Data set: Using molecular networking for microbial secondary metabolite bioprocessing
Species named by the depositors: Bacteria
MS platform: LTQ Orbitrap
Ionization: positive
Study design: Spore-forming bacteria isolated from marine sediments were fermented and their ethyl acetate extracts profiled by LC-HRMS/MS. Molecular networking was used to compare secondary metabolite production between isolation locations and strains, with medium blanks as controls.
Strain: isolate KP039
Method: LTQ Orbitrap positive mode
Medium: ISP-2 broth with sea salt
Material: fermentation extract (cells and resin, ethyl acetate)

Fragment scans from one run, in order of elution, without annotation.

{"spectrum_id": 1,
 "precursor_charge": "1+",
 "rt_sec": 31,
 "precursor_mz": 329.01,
 "Mz": [98.984, 174.992, 176.989, 251.000, 252.003, 252.997],
 "h": [14, 33, 17, 54, 8, 100]}

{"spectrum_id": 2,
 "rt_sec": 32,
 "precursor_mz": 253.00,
 "Mz": [66.056, 86.919, 98.984, 112.856, 164.816, 173.187, 174.992, 175.996, 176.989, 180.164, 204.181],
 "h": [3, 3, 100, 4, 3, 3, 61, 8, 67, 3, 4]}

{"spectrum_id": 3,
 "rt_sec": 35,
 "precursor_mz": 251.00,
 "Mz": [98.984, 116.995, 165.978, 174.992, 193.002, 204.260, 216.019],
 "h": [79, 2, 2, 100, 3, 12, 3]}

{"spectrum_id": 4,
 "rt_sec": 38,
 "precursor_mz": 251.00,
 "Mz": [98.984, 174.992, 199.193, 204.184, 216.019],
 "h": [78, 100, 3, 3, 2]}

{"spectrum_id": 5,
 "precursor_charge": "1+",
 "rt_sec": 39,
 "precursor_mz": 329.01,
 "Mz": [98.984, 174.992, 176.989, 251.000, 252.003, 252.997, 273.818],
 "h": [13, 34, 15, 51, 7, 100, 8]}

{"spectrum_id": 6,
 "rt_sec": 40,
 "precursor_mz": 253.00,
 "Mz": [94.883, 98.984, 124.067, 140.857, 174.992, 176.989, 199.198, 204.179, 211.127, 219.833, 236.795],
 "h": [3, 100, 3, 3, 68, 63, 4, 4, 3, 3, 3]}

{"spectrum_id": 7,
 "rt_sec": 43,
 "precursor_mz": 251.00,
 "Mz": [98.984, 174.992, 199.190, 204.186],
 "h": [71, 100, 2, 2]}

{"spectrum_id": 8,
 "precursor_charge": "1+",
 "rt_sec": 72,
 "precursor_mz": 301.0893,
 "Mz": [171.063, 208.097, 209.060, 227.053, 265.098, 269.150, 273.818, 282.098, 282.133, 283.087, 283.108, 283.129, 283.175, 284.179],
 "h": [30, 11, 11, 48, 11, 19, 34, 31, 17, 15, 100, 47, 96, 18]}

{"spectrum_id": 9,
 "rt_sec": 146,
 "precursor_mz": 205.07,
 "Mz": [85.028, 97.028, 109.028, 127.039, 145.050, 187.060, 199.175],
 "h": [3, 13, 6, 24, 9, 100, 3]}

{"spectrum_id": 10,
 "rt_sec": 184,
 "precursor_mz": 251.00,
 "Mz": [98.984, 116.995, 174.992, 204.182],
 "h": [74, 3, 100, 2]}

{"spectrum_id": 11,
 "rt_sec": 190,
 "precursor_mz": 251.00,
 "Mz": [98.984, 174.992, 199.178, 204.185],
 "h": [76, 100, 2, 3]}

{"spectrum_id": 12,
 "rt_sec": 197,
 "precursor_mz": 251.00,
 "Mz": [98.984, 174.992, 204.184, 216.018],
 "h": [69, 100, 3, 2]}

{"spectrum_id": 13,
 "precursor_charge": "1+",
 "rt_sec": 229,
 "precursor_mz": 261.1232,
 "Mz": [70.065, 136.076, 147.044, 155.082, 197.128, 216.102, 233.128, 242.092, 244.096],
 "h": [3, 100, 17, 17, 28, 4, 93, 3, 4]}

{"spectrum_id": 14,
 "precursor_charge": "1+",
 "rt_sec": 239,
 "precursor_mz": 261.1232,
 "Mz": [70.065, 136.076, 147.044, 155.082, 197.128, 216.102, 233.128, 244.097],
 "h": [2, 100, 17, 17, 19, 4, 93, 4]}

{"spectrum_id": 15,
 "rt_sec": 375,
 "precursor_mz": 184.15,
 "Mz": [127.088, 128.091, 138.129, 139.132, 155.156, 156.159],
 "h": [10, 12, 25, 100, 15, 67]}

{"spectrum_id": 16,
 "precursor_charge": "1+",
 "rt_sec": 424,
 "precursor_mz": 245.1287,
 "Mz": [70.065, 120.081, 121.084, 131.049, 171.102, 189.112, 200.107, 204.182, 216.121, 217.133, 218.137, 228.102],
 "h": [3, 60, 3, 3, 4, 7, 5, 3, 8, 100, 8, 3]}

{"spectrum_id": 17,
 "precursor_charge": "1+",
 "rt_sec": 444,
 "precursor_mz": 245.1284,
 "Mz": [70.065, 120.081, 131.049, 200.107, 217.133, 228.102],
 "h": [5, 70, 5, 5, 100, 2]}

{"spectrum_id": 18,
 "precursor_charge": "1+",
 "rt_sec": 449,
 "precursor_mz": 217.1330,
 "Mz": [70.065, 120.081, 172.112, 189.139, 199.123],
 "h": [19, 32, 100, 14, 2]}

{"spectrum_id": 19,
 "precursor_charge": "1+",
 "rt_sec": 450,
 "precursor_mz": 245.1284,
 "Mz": [70.065, 120.081, 131.049, 200.107, 217.133, 218.137, 228.102],
 "h": [5, 74, 4, 5, 100, 2, 3]}

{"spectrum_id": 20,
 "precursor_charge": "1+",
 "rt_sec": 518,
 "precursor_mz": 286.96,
 "Mz": [98.984, 125.000, 130.065, 132.081, 160.976, 162.973, 186.992, 188.989, 222.969, 223.972, 224.965, 254.081, 258.112, 273.818],
 "h": [3, 19, 14, 3, 14, 7, 27, 12, 56, 8, 100, 6, 23, 5]}

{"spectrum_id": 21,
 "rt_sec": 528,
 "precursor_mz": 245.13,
 "Mz": [70.065, 120.081, 121.084, 172.087, 173.090, 200.107, 201.085, 204.175, 204.259, 217.080, 217.133, 218.137, 227.127, 227.165],
 "h": [3, 60, 3, 5, 19, 4, 11, 4, 17, 24, 100, 6, 3, 4]}

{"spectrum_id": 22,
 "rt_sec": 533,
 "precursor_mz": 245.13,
 "Mz": [120.081, 171.101, 173.090, 192.145, 198.091, 200.106, 201.085, 203.027, 204.179, 217.080, 217.133, 218.137, 227.127, 227.139],
 "h": [66, 3, 16, 3, 3, 6, 5, 5, 4, 14, 100, 9, 4, 5]}

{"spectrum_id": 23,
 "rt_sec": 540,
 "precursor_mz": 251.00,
 "Mz": [98.984, 134.869, 174.992, 199.174, 204.178, 204.263, 236.846],
 "h": [68, 2, 100, 2, 3, 14, 2]}

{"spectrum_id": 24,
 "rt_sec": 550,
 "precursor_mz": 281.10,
 "Mz": [85.028, 91.054, 97.028, 99.044, 109.029, 119.049, 127.039, 137.060, 145.050, 204.262, 209.081, 245.081, 263.091, 273.818],
 "h": [3, 10, 5, 9, 6, 5, 23, 6, 17, 11, 3, 3, 100, 14]}

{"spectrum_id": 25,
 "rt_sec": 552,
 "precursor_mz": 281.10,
 "Mz": [85.029, 91.054, 97.029, 99.044, 109.029, 119.049, 127.039, 137.060, 145.050, 199.180, 209.081, 245.081, 263.091, 273.818],
 "h": [3, 11, 6, 10, 5, 5, 30, 5, 17, 3, 2, 3, 100, 12]}

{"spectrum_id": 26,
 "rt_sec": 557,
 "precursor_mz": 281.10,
 "Mz": [85.029, 91.054, 97.028, 99.044, 109.029, 119.049, 127.039, 137.060, 145.050, 199.076, 209.080, 245.081, 263.091, 273.818],
 "h": [4, 11, 7, 10, 5, 6, 30, 6, 17, 2, 3, 4, 100, 7]}

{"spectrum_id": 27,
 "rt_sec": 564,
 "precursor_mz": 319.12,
 "Mz": [155.071, 165.054, 183.065, 199.189, 204.178, 204.263, 219.776, 252.098, 264.106, 265.802, 265.879, 273.818, 284.078, 296.755],
 "h": [7, 8, 100, 9, 8, 42, 6, 10, 6, 7, 6, 62, 8, 6]}

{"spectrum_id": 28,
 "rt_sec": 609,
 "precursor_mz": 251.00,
 "Mz": [75.005, 98.984, 107.913, 140.011, 155.972, 174.992, 199.177, 204.254],
 "h": [2, 72, 2, 4, 2, 100, 3, 2]}

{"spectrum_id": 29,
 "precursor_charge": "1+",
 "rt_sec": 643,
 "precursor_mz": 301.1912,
 "Mz": [97.076, 153.139, 245.128, 246.132, 255.186, 273.818, 283.190],
 "h": [2, 14, 100, 14, 2, 3, 4]}

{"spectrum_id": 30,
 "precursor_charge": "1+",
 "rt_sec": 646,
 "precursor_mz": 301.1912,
 "Mz": [97.076, 153.139, 210.136, 245.128, 246.131, 255.185],
 "h": [2, 15, 2, 100, 15, 3]}

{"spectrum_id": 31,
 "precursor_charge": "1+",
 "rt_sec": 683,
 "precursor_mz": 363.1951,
 "Mz": [156.102, 204.184, 233.132, 252.077, 273.818, 284.078, 329.266, 345.184, 345.227],
 "h": [2, 2, 100, 2, 17, 3, 2, 34, 2]}

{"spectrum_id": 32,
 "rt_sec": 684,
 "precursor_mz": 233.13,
 "Mz": [62.936, 81.011, 143.047, 143.168, 144.931, 149.075, 150.820, 156.102, 168.184, 199.171, 204.182, 215.121, 228.850],
 "h": [5, 7, 6, 7, 6, 9, 6, 100, 7, 10, 10, 9, 6]}

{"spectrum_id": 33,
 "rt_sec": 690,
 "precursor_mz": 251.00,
 "Mz": [98.984, 154.096, 168.890, 174.992, 181.995, 183.834, 199.125, 199.162, 199.169, 204.182, 206.256, 212.096, 214.973, 228.080],
 "h": [70, 2, 2, 100, 2, 2, 2, 2, 3, 4, 2, 2, 2, 2]}

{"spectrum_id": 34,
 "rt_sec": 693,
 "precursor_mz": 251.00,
 "Mz": [98.984, 174.992, 204.182, 221.234],
 "h": [70, 100, 3, 2]}

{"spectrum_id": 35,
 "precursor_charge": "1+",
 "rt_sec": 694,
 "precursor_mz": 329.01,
 "Mz": [98.984, 174.992, 176.989, 251.000, 252.003, 252.997, 272.291, 273.818, 310.237, 311.221],
 "h": [13, 34, 16, 54, 7, 100, 2, 2, 3, 2]}

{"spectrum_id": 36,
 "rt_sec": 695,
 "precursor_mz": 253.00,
 "Mz": [57.976, 59.961, 62.059, 98.984, 106.105, 125.116, 131.001, 140.154, 174.992, 175.847, 176.989, 199.180, 204.145, 204.181],
 "h": [4, 4, 4, 100, 4, 4, 4, 4, 72, 4, 66, 5, 5, 6]}

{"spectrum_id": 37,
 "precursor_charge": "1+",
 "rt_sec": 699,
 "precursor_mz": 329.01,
 "Mz": [98.984, 174.992, 176.989, 198.091, 251.000, 252.003, 252.997, 273.818, 310.237, 311.222],
 "h": [15, 32, 15, 2, 51, 7, 100, 10, 4, 2]}

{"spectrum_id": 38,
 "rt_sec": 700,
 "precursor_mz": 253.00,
 "Mz": [57.947, 59.084, 73.010, 79.874, 98.984, 128.837, 128.839, 159.003, 174.992, 176.989, 187.061, 199.171, 204.179, 234.234],
 "h": [4, 4, 4, 4, 100, 4, 4, 4, 69, 61, 4, 5, 7, 5]}

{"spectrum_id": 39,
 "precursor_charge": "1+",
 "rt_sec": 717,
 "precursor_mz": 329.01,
 "Mz": [98.984, 174.992, 176.989, 204.262, 251.000, 252.003, 252.997, 273.819, 310.237, 311.222],
 "h": [14, 33, 18, 8, 57, 8, 100, 2, 3, 2]}

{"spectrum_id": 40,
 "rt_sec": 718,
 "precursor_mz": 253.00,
 "Mz": [61.010, 98.984, 130.972, 174.992, 175.995, 176.989, 183.932, 196.252, 199.181, 209.835, 226.110],
 "h": [3, 100, 4, 73, 5, 68, 4, 4, 6, 5, 5]}

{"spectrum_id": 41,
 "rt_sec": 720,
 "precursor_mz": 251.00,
 "Mz": [98.984, 100.009, 149.027, 174.992, 193.002, 214.934, 224.892],
 "h": [73, 2, 2, 100, 3, 2, 2]}

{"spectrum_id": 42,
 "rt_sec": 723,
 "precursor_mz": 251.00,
 "Mz": [62.956, 64.935, 87.895, 98.984, 105.107, 144.906, 150.922, 174.992, 188.983, 193.003, 199.180, 199.219, 204.181, 207.245],
 "h": [2, 2, 3, 79, 2, 2, 3, 100, 2, 3, 3, 2, 4, 2]}

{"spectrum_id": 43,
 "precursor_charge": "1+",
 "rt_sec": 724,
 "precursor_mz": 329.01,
 "Mz": [98.984, 174.992, 176.989, 251.000, 252.003, 252.997, 273.818, 284.078, 293.210, 310.238],
 "h": [14, 32, 16, 53, 8, 100, 10, 2, 2, 3]}

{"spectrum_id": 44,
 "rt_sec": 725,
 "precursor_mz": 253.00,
 "Mz": [94.025, 98.984, 102.134, 105.984, 110.140, 124.895, 144.191, 150.815, 174.992, 175.168, 175.995, 176.989, 204.181, 234.882],
 "h": [4, 100, 4, 4, 4, 3, 4, 4, 65, 4, 4, 71, 7, 4]}

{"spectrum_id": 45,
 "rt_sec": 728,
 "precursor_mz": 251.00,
 "Mz": [70.939, 98.135, 98.984, 115.984, 128.875, 130.961, 158.096, 174.992, 199.195, 204.179, 206.227, 224.996, 235.185, 237.227],
 "h": [2, 2, 63, 2, 2, 2, 2, 100, 4, 4, 2, 2, 2, 2]}

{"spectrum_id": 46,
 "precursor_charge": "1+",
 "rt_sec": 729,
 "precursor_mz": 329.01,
 "Mz": [98.984, 174.992, 176.989, 251.000, 252.003, 252.997, 273.818, 310.237],
 "h": [13, 32, 17, 57, 6, 100, 10, 4]}

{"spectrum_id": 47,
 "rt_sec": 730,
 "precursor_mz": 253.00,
 "Mz": [61.033, 90.098, 94.059, 98.984, 112.047, 126.996, 135.109, 174.992, 175.995, 176.989, 185.903, 199.194, 204.178, 240.056],
 "h": [5, 4, 4, 100, 4, 4, 4, 65, 6, 55, 3, 8, 5, 4]}

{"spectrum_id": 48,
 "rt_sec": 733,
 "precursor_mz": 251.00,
 "Mz": [93.951, 98.984, 111.851, 116.995, 119.906, 163.999, 174.992, 187.829, 199.189, 204.176, 204.261, 216.017, 242.127, 247.161],
 "h": [2, 67, 2, 3, 2, 2, 100, 2, 2, 3, 16, 2, 2, 2]}

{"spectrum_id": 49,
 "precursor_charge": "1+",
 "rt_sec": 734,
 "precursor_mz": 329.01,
 "Mz": [98.984, 174.992, 176.989, 204.263, 251.000, 252.003, 252.997, 273.818, 293.211],
 "h": [15, 38, 16, 8, 55, 6, 100, 11, 2]}

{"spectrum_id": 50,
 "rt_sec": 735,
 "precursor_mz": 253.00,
 "Mz": [67.026, 98.984, 107.144, 109.904, 110.994, 174.992, 175.995, 176.989, 199.194, 204.181, 206.048, 219.959, 229.033, 241.015],
 "h": [4, 100, 4, 4, 4, 72, 6, 65, 5, 6, 4, 4, 4, 5]}

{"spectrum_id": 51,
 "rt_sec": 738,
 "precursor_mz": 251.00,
 "Mz": [56.081, 62.043, 78.965, 98.984, 107.981, 108.092, 139.160, 147.054, 174.135, 174.992, 199.181, 204.178, 204.255, 205.782],
 "h": [2, 2, 2, 79, 2, 2, 2, 2, 2, 100, 3, 3, 4, 2]}

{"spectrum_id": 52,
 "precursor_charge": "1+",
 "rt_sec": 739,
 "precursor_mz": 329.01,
 "Mz": [98.984, 174.992, 176.989, 251.000, 252.003, 252.997, 273.818],
 "h": [13, 31, 16, 52, 7, 100, 10]}

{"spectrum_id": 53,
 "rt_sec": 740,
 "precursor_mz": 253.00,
 "Mz": [64.065, 71.900, 72.092, 80.962, 98.984, 100.862, 103.093, 112.043, 118.074, 160.111, 174.992, 176.989, 202.082, 243.996],
 "h": [4, 4, 4, 4, 100, 4, 4, 5, 5, 4, 61, 65, 4, 4]}

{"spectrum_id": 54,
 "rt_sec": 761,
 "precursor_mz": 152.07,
 "Mz": [108.081, 120.044, 124.076, 133.086, 138.055, 152.071],
 "h": [6, 36, 100, 3, 21, 4]}

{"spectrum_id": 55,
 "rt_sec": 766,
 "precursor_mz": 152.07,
 "Mz": [89.060, 108.081, 120.044, 124.076, 133.086, 138.055, 152.070],
 "h": [3, 5, 34, 100, 4, 21, 5]}

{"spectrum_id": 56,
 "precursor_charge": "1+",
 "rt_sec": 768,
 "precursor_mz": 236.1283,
 "Mz": [110.060, 148.112, 152.070, 179.106, 190.123, 199.148, 204.102, 204.261, 208.133, 217.158, 218.117],
 "h": [3, 3, 23, 12, 3, 3, 3, 4, 100, 4, 6]}

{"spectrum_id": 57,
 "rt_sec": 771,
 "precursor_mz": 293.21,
 "Mz": [95.927, 199.181, 204.174, 204.258, 252.091, 252.149, 271.896, 272.225, 272.268, 272.286, 272.824, 273.819, 275.200, 284.078],
 "h": [5, 6, 7, 36, 7, 5, 6, 7, 7, 8, 5, 9, 100, 9]}

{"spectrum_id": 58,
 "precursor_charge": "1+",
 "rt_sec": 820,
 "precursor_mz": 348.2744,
 "Mz": [109.101, 135.116, 149.132, 155.106, 159.116, 173.116, 177.126, 213.147, 273.816, 277.214, 295.225, 313.235, 330.261],
 "h": [5, 3, 6, 31, 4, 35, 6, 100, 2, 14, 66, 11, 4]}

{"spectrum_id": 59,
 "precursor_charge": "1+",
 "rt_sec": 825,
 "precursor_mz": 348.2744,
 "Mz": [109.100, 135.116, 149.131, 155.105, 159.116, 173.116, 177.126, 213.147, 273.816, 277.214, 295.224, 313.235, 330.261],
 "h": [6, 3, 6, 34, 5, 35, 7, 100, 2, 15, 66, 11, 3]}

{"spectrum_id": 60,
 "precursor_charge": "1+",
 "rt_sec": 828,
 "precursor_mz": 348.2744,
 "Mz": [109.101, 135.116, 149.132, 155.106, 159.116, 173.116, 177.126, 213.147, 273.817, 277.215, 295.225, 313.235, 330.262],
 "h": [5, 2, 5, 29, 4, 36, 5, 100, 3, 13, 55, 10, 3]}
